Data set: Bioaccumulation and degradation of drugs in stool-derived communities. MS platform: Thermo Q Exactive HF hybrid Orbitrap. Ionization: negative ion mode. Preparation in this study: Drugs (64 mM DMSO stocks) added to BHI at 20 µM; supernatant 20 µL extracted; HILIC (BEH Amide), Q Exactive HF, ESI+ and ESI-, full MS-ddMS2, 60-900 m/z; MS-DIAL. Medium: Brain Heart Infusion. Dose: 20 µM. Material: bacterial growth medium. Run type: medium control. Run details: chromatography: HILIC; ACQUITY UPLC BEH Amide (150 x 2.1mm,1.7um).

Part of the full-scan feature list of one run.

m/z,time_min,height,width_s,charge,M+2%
331.126,2.96,4.2e5,3,-,-
146.095,2.96,4.1e5,2,-,-
387.152,2.96,4.0e5,2,-,-
455.263,2.96,3.6e5,2,-,-
367.136,2.96,3.3e5,2,-,-
402.236,2.96,3.3e5,2,-,-
250.093,2.96,2.9e5,3,-,-
430.231,2.96,2.8e5,3,-,-
165.040,2.96,2.4e5,3,-,-
531.279,2.96,2.3e5,3,-,-
420.235,2.96,2.2e5,3,-,-
206.067,2.96,2.0e5,3,-,-
132.923,2.96,2.0e5,3,-,-
135.029,2.96,1.8e5,3,-,-
432.174,2.96,1.7e5,3,-,-
473.273,2.96,1.6e5,3,-,-
313.188,2.96,1.6e5,2,-,-
429.246,2.96,1.6e5,3,-,-
459.258,2.96,1.6e5,2,-,-
217.083,2.96,1.5e5,3,-,-
439.195,2.96,1.3e5,3,-,-
243.062,2.97,1.3e6,2,1,-
215.067,2.97,1.1e6,2,1,-
211.083,2.97,1.0e6,2,-,-
171.041,2.97,1.0e6,2,-,-
116.928,2.97,9.4e5,12,-,-
388.147,2.97,8.2e5,2,-,-
287.173,2.97,8.0e5,2,-,-
68.995,2.97,7.0e5,14,-,-
337.125,2.97,6.5e5,2,-,-
406.220,2.97,5.7e5,3,-,-
358.210,2.97,5.7e5,2,-,-
189.051,2.97,5.6e5,3,-,-
361.137,2.97,5.5e5,3,-,-
320.110,2.97,5.4e5,3,-,-
516.279,2.97,4.4e5,2,-,-
359.194,2.97,4.4e5,3,-,-
460.242,2.97,3.9e5,3,-,-
382.173,2.97,3.4e5,2,-,-
305.018,2.97,3.1e5,2,-,-
326.147,2.97,2.8e5,2,-,-
388.220,2.97,2.8e5,2,-,-
340.163,2.97,2.7e5,3,-,-
276.084,2.97,2.7e5,2,-,-
357.104,2.97,2.4e5,2,-,-
367.174,2.97,2.3e5,2,-,-
370.210,2.97,2.1e5,3,-,-
349.137,2.97,2.1e5,2,-,-
485.202,2.97,2.0e5,6,-,-
487.252,2.97,1.9e5,1,-,-
501.268,2.97,1.8e5,3,-,-
408.199,2.97,1.7e5,2,-,-
416.215,2.97,1.6e5,2,-,-
432.247,2.97,1.6e5,2,-,-
318.167,2.97,1.3e5,3,-,-
460.224,2.98,6.4e5,2,1,-
492.294,2.98,4.6e5,2,1,-
497.102,2.98,4.6e5,2,-,-
245.089,2.98,3.5e5,2,-,-
317.183,2.98,2.9e5,3,-,-
444.174,2.98,2.6e5,2,-,-
318.094,2.98,2.5e5,3,-,-
390.115,2.98,2.0e5,2,-,-
395.131,2.98,2.0e5,3,-,-
814.795,2.98,1.9e5,2,2,-
445.242,2.98,1.6e5,2,-,-
314.055,2.98,1.5e5,2,-,-
419.143,2.98,1.4e5,2,-,-
418.158,2.98,1.4e5,3,-,-
428.227,2.98,1.4e5,2,-,-
283.105,2.98,1.4e6,2,1,-
491.163,2.98,9.4e5,3,1,-
348.105,2.98,6.7e5,3,1,-
365.121,2.98,2.4e5,3,-,-
306.094,2.98,1.5e5,2,-,-
314.112,2.98,1.4e5,2,-,-
282.121,2.99,1.1e6,3,1,-
294.083,2.99,1.0e6,4,1,-
245.126,2.99,9.5e5,2,1,-
519.158,2.99,3.5e5,2,-,-
316.115,2.99,2.4e5,3,-,-
312.132,2.99,1.8e5,3,-,-
118.050,3.00,6.4e5,14,-,-
274.152,3.00,6.3e5,2,-,-
345.178,3.00,5.0e5,3,-,-
229.046,3.00,3.8e5,3,-,-
532.238,3.00,3.4e5,3,1,-
191.011,3.00,3.3e5,5,-,-
462.185,3.00,3.0e5,4,-,-
242.078,3.00,2.8e5,2,-,-
490.180,3.00,2.0e5,3,-,-
540.172,3.00,2.0e5,3,-,-
681.179,3.00,1.7e5,2,-,-
520.750,3.00,1.5e5,2,2,-
373.185,3.00,1.4e5,2,-,-
201.051,3.00,5.6e5,2,-,-
317.147,3.00,4.7e5,3,-,-
217.119,3.00,3.4e5,5,-,-
404.142,3.00,3.4e5,3,-,-
224.068,3.00,3.3e5,3,-,-
374.132,3.00,3.3e5,4,1,-
521.739,3.00,3.0e5,3,2,-
304.526,3.00,2.4e5,2,-,-
660.810,3.00,2.1e5,3,2,-
704.240,3.00,1.8e5,2,-,-
538.706,3.00,1.7e5,2,-,-
302.147,3.01,8.2e5,2,1,-
230.126,3.01,7.0e5,3,-,-
268.105,3.01,3.9e5,3,-,-
361.045,3.01,2.2e5,2,-,-
610.060,3.01,1.5e5,2,-,-
336.042,3.01,1.4e5,2,-,-
473.092,3.01,1.3e5,3,-,-
335.157,3.02,7.3e5,3,1,-
100.933,3.02,6.0e5,5,-,-
324.529,3.02,4.6e5,2,2,-
161.093,3.02,3.0e5,3,-,-
191.009,3.02,2.9e5,16,-,-
303.167,3.02,2.8e5,3,-,-
652.343,3.02,2.6e5,2,1,-
359.169,3.02,2.1e5,3,-,-
228.063,3.02,1.9e5,2,-,-
386.278,3.02,1.7e5,4,-,-
513.124,3.02,1.6e5,2,-,-
414.284,3.02,1.6e5,4,-,-
650.066,3.02,1.4e5,2,-,-
301.163,3.03,7.0e5,2,1,-
260.137,3.03,7.0e5,2,-,-
269.089,3.03,6.6e5,3,1,-
273.157,3.03,5.5e5,3,1,-
203.103,3.03,4.7e5,3,-,-
308.155,3.03,1.9e5,5,-,-
487.211,3.03,1.8e5,4,2,-
620.218,3.03,1.7e5,2,-,-
569.684,3.03,1.6e5,3,2,-
616.296,3.03,1.4e5,3,-,-
403.183,3.03,1.4e5,2,-,-
549.217,3.03,1.4e6,2,1,6
395.241,3.03,5.4e5,3,1,-
288.132,3.03,4.8e5,2,-,-
589.280,3.03,3.5e5,3,2,-
287.148,3.03,2.8e5,3,-,-
184.001,3.03,2.6e5,3,-,-
405.127,3.03,1.6e5,5,-,-
242.114,3.03,1.4e5,2,-,-
402.200,3.04,8.7e5,2,-,-
259.141,3.04,8.3e5,3,1,-
333.059,3.04,8.2e5,2,-,-
361.173,3.04,4.0e5,3,-,-
333.178,3.04,1.6e5,3,-,-
352.108,3.04,1.6e5,3,-,-
319.037,3.04,1.3e5,2,-,-
190.971,3.05,6.8e5,13,-,-
621.202,3.05,6.0e5,2,1,-
515.320,3.05,4.6e5,2,1,-
389.168,3.05,2.7e5,2,-,-
606.075,3.05,1.7e5,2,-,-
304.034,3.05,1.4e5,2,-,-
307.151,3.05,1.4e6,4,-,-
549.181,3.05,5.3e5,2,1,-
578.689,3.05,4.8e5,3,2,-
191.065,3.05,3.6e5,4,-,-
388.184,3.05,2.9e5,2,-,-
564.180,3.05,2.4e5,2,-,-
360.189,3.05,1.9e5,2,-,-
458.078,3.05,1.4e5,2,-,-
347.157,3.06,5.0e5,2,1,-
324.037,3.06,3.3e5,2,2,-
98.955,3.06,2.9e5,1,-,-
375.152,3.06,2.0e5,3,-,-
338.067,3.06,1.9e5,2,-,-
96.969,3.07,1.5e6,2,-,-
113.936,3.07,8.4e5,2,-,-
344.040,3.07,3.2e5,2,-,-
210.904,3.08,1.1e6,2,-,-
89.024,3.08,5.6e5,6,-,-
79.956,3.08,2.0e5,2,-,-
195.859,3.08,1.9e5,2,-,-
291.794,3.08,1.8e5,2,-,-
96.977,3.08,1.3e6,2,-,-
158.978,3.08,1.2e6,3,1,15
196.923,3.08,1.1e6,2,-,-
288.987,3.08,4.4e5,2,-,-
97.959,3.08,4.3e5,2,-,-
98.963,3.08,4.0e5,2,-,-
216.909,3.08,3.4e5,2,-,-
196.885,3.08,2.9e5,2,-,-
196.931,3.08,2.3e5,2,-,-
164.934,3.08,1.6e5,2,-,-
92.006,3.08,1.5e5,20,-,-
174.937,3.08,1.4e5,2,-,-
96.976,3.09,5.3e5,3,-,-
173.926,3.09,5.1e5,41,-,-
282.157,3.09,5.0e5,4,1,-
421.076,3.09,4.5e5,3,1,-
356.990,3.09,3.2e5,2,-,-
191.032,3.09,2.2e5,7,-,-
259.023,3.10,7.4e5,3,-,-
350.103,3.10,5.4e5,2,1,-
190.968,3.10,2.9e5,2,-,-
458.030,3.10,1.5e5,2,2,-
273.194,3.10,4.2e5,3,1,-
301.200,3.10,3.2e5,3,-,-
96.969,3.11,1.4e6,2,-,-
618.673,3.11,2.3e5,3,2,-
489.055,3.11,1.7e5,2,1,-
457.538,3.12,2.1e5,3,-,-
530.295,3.12,1.7e5,3,1,-
477.541,3.13,2.9e5,2,1,-
96.969,3.13,1.5e6,1,-,-
133.013,3.14,5.6e5,4,-,-
477.050,3.14,3.2e5,2,1,-
190.968,3.15,4.2e5,3,-,-
497.053,3.15,2.3e5,2,2,-
191.023,3.16,4.6e5,2,-,-
111.008,3.16,1.3e6,5,-,-
116.071,3.16,1.3e6,26,-,-
87.008,3.16,3.3e5,6,-,-
191.006,3.18,1.4e5,11,-,-
61.987,3.19,3.1e5,3,-,-
191.066,3.20,6.3e5,2,-,-
89.024,3.20,5.4e5,2,1,5
146.938,3.21,7.3e5,8,-,-
68.995,3.22,6.8e5,6,-,-
232.931,3.22,1.3e5,22,1,-
190.968,3.23,3.0e5,4,-,-
96.969,3.24,1.5e6,2,-,-
116.928,3.24,1.0e6,3,-,-
89.024,3.24,4.9e5,1,-,-
87.008,3.24,2.7e5,2,-,-
190.973,3.25,4.2e5,6,-,-
87.008,3.26,2.4e5,2,-,-
111.008,3.27,7.5e5,4,-,-
174.956,3.28,1.5e6,14,-,-
190.969,3.28,3.2e5,4,-,-
118.050,3.31,5.5e5,9,-,-
231.932,3.31,1.3e6,25,-,-
187.941,3.31,2.6e5,23,-,-
293.049,3.31,1.5e5,18,-,-
111.008,3.32,6.1e5,2,-,-
116.928,3.33,1.2e6,2,-,-
96.969,3.35,1.4e6,2,-,-
289.937,3.35,2.1e5,22,-,-
116.928,3.36,1.4e6,2,-,-
111.008,3.36,5.7e5,4,-,-
180.973,3.36,3.2e5,21,1,-
242.943,3.36,1.5e5,21,-,-
191.066,3.37,2.2e5,2,-,-
116.928,3.38,1.5e6,1,-,-
96.969,3.38,1.3e6,2,-,-
118.050,3.39,4.7e5,2,-,-
121.029,3.39,2.9e5,20,-,-
96.969,3.40,1.3e6,2,-,-
191.069,3.41,2.5e5,6,-,-
190.968,3.41,1.5e5,2,1,-
115.920,3.42,7.5e5,5,-,-
118.050,3.43,4.9e5,6,-,-
190.974,3.43,1.4e5,4,-,-
117.018,3.44,3.5e5,5,-,-
89.024,3.44,6.1e5,9,-,-
100.933,3.45,8.1e5,5,-,-
191.065,3.46,1.6e5,4,-,-
113.006,3.46,1.3e5,4,-,-
273.943,3.47,1.8e5,17,1,-
68.995,3.48,1.0e6,18,-,-
111.008,3.48,4.0e5,8,-,-
88.040,3.49,2.8e5,9,-,-
115.920,3.50,1.5e6,4,-,-
118.050,3.50,4.7e5,6,-,-
171.910,3.50,4.5e5,20,-,-
89.024,3.52,4.5e5,2,-,-
196.894,3.54,3.5e5,38,-,-
128.035,3.54,1.5e6,4,-,-
96.969,3.54,1.2e6,2,-,-
112.962,3.54,1.7e5,4,-,-
113.988,3.55,2.1e5,37,-,-
99.925,3.55,3.6e5,19,-,-
96.969,3.58,1.2e6,5,-,-
113.007,3.59,2.0e5,10,-,-
299.919,3.59,1.9e5,28,-,-
144.923,3.59,1.1e6,10,-,-
164.956,3.61,3.3e5,35,-,-
111.008,3.62,2.1e5,2,-,-
114.933,3.63,1.9e5,23,-,-
116.071,3.63,1.2e6,17,-,-
117.928,3.63,4.1e5,23,-,-
128.035,3.64,1.5e6,2,-,-
113.007,3.65,1.8e5,5,-,-
111.008,3.66,2.0e5,2,-,-
61.987,3.67,9.0e5,26,-,-
144.923,3.67,9.2e5,6,-,-
100.933,3.69,1.3e6,1,-,-
128.035,3.69,1.5e6,1,-,-
61.987,3.69,9.1e5,2,-,-
146.965,3.69,7.0e5,21,-,-
118.050,3.69,4.4e5,9,-,-
96.969,3.71,1.1e6,2,-,-
100.933,3.71,1.1e6,2,-,-
128.035,3.72,1.5e6,2,-,-
111.008,3.72,1.9e5,7,-,-
96.969,3.73,1.1e6,2,-,-
102.956,3.73,1.3e5,15,-,-
128.035,3.75,1.5e6,3,-,-
100.933,3.75,1.1e6,1,-,-
197.963,3.75,5.3e5,23,-,-
115.920,3.76,1.3e6,2,-,-
100.933,3.76,1.1e6,2,-,-
144.923,3.78,7.7e5,3,-,-
115.920,3.79,1.4e6,1,-,-
100.933,3.79,1.2e6,2,-,-
